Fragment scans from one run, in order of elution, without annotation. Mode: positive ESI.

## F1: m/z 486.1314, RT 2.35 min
• [107.049,12]
• [217.044,5]
• [218.049,4]
• [227.025,9]
• [244.947,4]
• [245.037,100]
• [246.038,4]
• [263.048,13]
• [292.063,7]
• [296.046,7]
• [322.069,4]
• [332.069,13]
• [334.072,5]
• [345.064,11]
• [367.073,19]
• [375.079,8]
• [391.074,4]
• [409.079,7]

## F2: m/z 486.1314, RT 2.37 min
• [217.038,11]
• [245.036,60]
• [245.864,7]
• [332.064,58]
• [333.064,32]
• [357.052,8]
• [363.074,19]
• [367.072,31]
• [374.079,30]
• [391.054,7]
• [409.044,10]
• [409.084,100]
• [410.087,20]
• [450.114,14]
• [450.739,9]
• [468.066,7]
• [468.126,15]
• [486.132,40]

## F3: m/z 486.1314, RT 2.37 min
• [112.039,22]
• [147.043,47]
• [147.067,8]
• [153.065,9]
• [189.036,28]
• [192.061,25]
• [203.021,23]
• [210.065,30]
• [210.091,7]
• [217.041,41]
• [218.049,21]
• [245.036,100]
• [251.218,11]
• [256.078,9]
• [256.095,6]
• [279.090,16]
• [283.112,12]
• [296.042,8]

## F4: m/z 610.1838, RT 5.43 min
• [121.098,38]
• [147.065,35]
• [207.032,36]
• [221.045,7]
• [221.085,52]
• [221.143,11]
• [221.184,12]
• [266.998,100]
• [267.997,33]
• [281.054,12]
• [326.968,15]
• [355.072,71]
• [356.063,9]
• [384.948,7]
• [400.985,10]
• [401.977,18]
• [415.036,54]
• [464.234,7]

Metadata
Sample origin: Salinispora oceanensis
Mass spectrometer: 6520 Quadrupole Time-of-Flight LC/MS
Preparation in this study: Cultures grown in A1 medium, extracted with ethyl acetate at day 7 and 12; LC-MS on an Agilent 6520 Q-TOF, positive ionization.
Medium: A1 medium
Setting: isolation site: Madeira Islands
Strain: CNY_703
Extract: ethyl acetate
Time: day 12
Project: Salinispora chemotyping project
Tags: salinispora
Repository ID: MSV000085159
